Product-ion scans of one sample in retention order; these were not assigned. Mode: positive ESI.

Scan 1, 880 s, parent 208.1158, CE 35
- above 40% of base peak: 167.026; 190.087
- 10-40%: 184.952; 134.177; 138.087; 133.100; 190.995; 162.159
- below 10%: 180.115; 164.058; 147.066; 127.989; 188.127; 90.076

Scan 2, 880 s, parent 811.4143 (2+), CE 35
- above 40% of base peak: 736.632; 680.462
- 10-40%: 737.470; 679.790; 1164.494; 788.598; 1165.593; 666.475; 722.690
- below 10%: 1065.495; 793.254; 1066.455; 665.869; 794.137

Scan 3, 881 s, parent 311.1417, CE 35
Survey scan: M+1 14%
- above 40% of base peak: 166.104
- below 10%: 120.199; 146.205; 182.087

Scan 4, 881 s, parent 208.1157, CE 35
- above 40% of base peak: 167.024; 190.068; 152.128
- 10-40%: 151.062; 184.855; 146.189; 180.191; 191.010
- below 10%: 145.163; 162.030; 149.039; 179.211; 89.118; 171.991

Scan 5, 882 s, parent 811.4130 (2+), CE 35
- above 40% of base peak: 736.577
- 10-40%: 680.495; 679.824; 788.114; 737.489; 1164.519; 666.127; 722.671; 1165.549
- below 10%: 801.869; 793.596; 1065.479; 1222.515; 728.080

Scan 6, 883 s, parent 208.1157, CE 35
- above 40% of base peak: 166.950; 190.053; 152.117
- 10-40%: 151.185; 185.034; 134.159; 146.174
- below 10%: 145.167; 180.229; 191.082; 162.056; 164.008; 198.793; 187.063

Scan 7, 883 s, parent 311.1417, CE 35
- above 40% of base peak: 166.094
- below 10%: 120.118; 182.177; 146.105; 165.143; 283.162

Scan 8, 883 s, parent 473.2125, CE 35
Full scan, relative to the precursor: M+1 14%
- above 40% of base peak: 308.097
- 10-40%: 343.960; 398.217; 455.073
- below 10%: 146.099; 310.061; 326.903; 360.233; 269.138; 256.236; 355.361; 453.056; 162.199; 274.167

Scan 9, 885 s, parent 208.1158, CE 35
- above 40% of base peak: 167.088; 190.118; 151.146
- 10-40%: 138.154; 185.000; 133.102; 146.184; 191.151; 89.084; 162.207
- below 10%: 187.124; 180.093; 195.202; 189.110

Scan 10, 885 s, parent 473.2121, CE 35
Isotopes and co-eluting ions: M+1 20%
- above 40% of base peak: 308.142
- 10-40%: 344.008; 398.137; 455.101
- below 10%: 146.176; 309.999; 360.256; 179.180; 274.094; 256.025; 327.182; 453.184; 342.138; 292.256

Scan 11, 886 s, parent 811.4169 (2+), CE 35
- above 40% of base peak: 736.604; 680.084
- 10-40%: 737.449; 1164.514; 788.584
- below 10%: 1165.503; 787.781; 681.000; 723.095; 722.381; 793.190; 666.589; 1065.498; 665.832

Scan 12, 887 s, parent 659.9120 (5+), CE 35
- above 40% of base peak: 697.694; 840.139; 649.107; 726.938; 752.275; 490.225; 625.891
- 10-40%: 936.045; 929.874; 391.217; 873.921; 604.011; 645.489; 688.558

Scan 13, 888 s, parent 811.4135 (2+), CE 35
- above 40% of base peak: 736.615
- 10-40%: 680.532; 737.501; 679.816; 1164.562; 788.163; 666.121; 722.665; 1165.552
- below 10%: 793.188; 1221.700; 801.742; 1065.436; 794.038

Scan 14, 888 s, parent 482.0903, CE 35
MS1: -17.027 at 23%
- above 40% of base peak: 464.341; 384.879
- 10-40%: 446.862; 465.191; 418.140; 270.177; 283.053; 247.181; 358.951; 335.064; 278.087; 236.214; 369.110; 376.966

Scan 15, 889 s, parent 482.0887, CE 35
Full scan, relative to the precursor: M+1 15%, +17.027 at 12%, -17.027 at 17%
- above 40% of base peak: 464.876; 385.015
- 10-40%: 436.838; 422.464; 433.833; 172.875; 407.314; 463.999; 346.339; 219.168; 434.785; 175.133; 366.932; 405.207

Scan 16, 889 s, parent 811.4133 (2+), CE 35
- above 40% of base peak: 736.614
- 10-40%: 680.526; 679.837; 737.496; 788.140; 1164.533; 666.110; 722.648; 1165.533
- below 10%: 1065.552; 801.674; 1221.549; 794.008; 788.939

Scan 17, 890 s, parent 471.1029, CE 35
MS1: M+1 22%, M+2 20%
- above 40% of base peak: 342.042; 396.142
- 10-40%: 453.049; 308.161; 179.177; 266.978
- below 10%: 256.155; 274.240; 324.979; 406.905; 162.044; 278.083; 199.107; 158.138

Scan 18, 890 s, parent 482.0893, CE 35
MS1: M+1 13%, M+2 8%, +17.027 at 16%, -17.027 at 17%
- above 40% of base peak: 384.885; 464.182; 464.968; 320.158
- 10-40%: 458.173; 441.361; 269.166; 288.318; 147.931; 349.327; 385.735; 405.776; 248.189; 456.417

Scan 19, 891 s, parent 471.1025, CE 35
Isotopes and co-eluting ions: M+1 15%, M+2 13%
- above 40% of base peak: 342.025; 396.098
- 10-40%: 308.080; 453.070; 179.164; 266.992
- below 10%: 325.091; 274.156; 199.197; 407.142; 256.055; 272.161; 245.170; 162.017

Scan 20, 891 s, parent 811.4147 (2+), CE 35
- above 40% of base peak: 736.735; 680.178
- 10-40%: 737.468; 788.328; 1165.571; 681.019; 722.773; 666.234; 1164.615
- below 10%: 789.109; 1066.512; 1166.474; 1065.543; 1222.468

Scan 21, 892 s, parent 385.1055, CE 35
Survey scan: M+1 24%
- above 40% of base peak: 223.048
- 10-40%: 146.177
- below 10%: 367.044; 352.129; 265.144; 331.054; 289.091; 247.043; 172.203; 349.156; 368.121

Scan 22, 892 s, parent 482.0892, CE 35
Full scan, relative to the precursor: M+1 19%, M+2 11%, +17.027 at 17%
- above 40% of base peak: 385.053; 353.312
- 10-40%: 472.567; 308.108; 283.052; 320.150; 440.937; 465.240; 349.108; 337.074; 399.129; 347.173; 358.041; 446.177

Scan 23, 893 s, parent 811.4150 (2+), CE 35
- above 40% of base peak: 736.613; 680.091
- 10-40%: 737.476; 788.120; 722.690; 1165.571; 666.155; 1164.527; 680.863
- below 10%: 793.241; 1065.503; 1221.521; 794.030; 1066.482

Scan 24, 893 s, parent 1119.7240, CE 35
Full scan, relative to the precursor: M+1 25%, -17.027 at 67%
- above 40% of base peak: 909.153; 869.387; 609.446
- 10-40%: 1075.645

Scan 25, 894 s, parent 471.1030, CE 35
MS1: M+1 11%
- above 40% of base peak: 342.088; 396.128
- 10-40%: 452.999; 308.080
- below 10%: 274.137; 325.015; 179.145; 267.108; 278.107; 199.079; 256.136; 272.147; 162.014; 238.882

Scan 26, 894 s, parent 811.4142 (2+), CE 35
- above 40% of base peak: 736.678; 680.193
- 10-40%: 737.569; 788.594; 1165.519; 666.221; 1164.549; 723.044; 787.928; 681.054
- below 10%: 793.992; 1166.647; 1066.589; 1222.656

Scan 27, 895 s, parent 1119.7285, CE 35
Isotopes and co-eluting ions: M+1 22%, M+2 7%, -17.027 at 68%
- above 40% of base peak: 1061.343; 961.274; 920.623
- 10-40%: 657.262

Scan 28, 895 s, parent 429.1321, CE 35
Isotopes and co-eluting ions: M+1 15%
- above 40% of base peak: 146.059
- 10-40%: 307.762
- below 10%: 266.885

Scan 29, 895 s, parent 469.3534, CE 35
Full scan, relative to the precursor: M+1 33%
- above 40% of base peak: 451.401; 251.124; 386.677; 433.315; 410.398; 349.338
- 10-40%: 320.210; 338.033; 308.095; 263.104; 340.967; 413.183; 356.106; 293.895

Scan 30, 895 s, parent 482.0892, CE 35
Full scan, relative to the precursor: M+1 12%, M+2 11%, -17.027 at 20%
- above 40% of base peak: 319.933; 441.368; 464.351
- 10-40%: 396.096; 283.891; 225.152; 407.001; 473.353; 337.137; 384.443; 239.273; 405.802; 463.561; 368.037

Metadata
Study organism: Brassica oleracea var. capitata
Instrument: LTQ-FT (Thermo Fisher Scientific)
Sample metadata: tissue: leaf; cultivar: Kinkei201gou; organism: Brassica oleracea var. capitata
Title: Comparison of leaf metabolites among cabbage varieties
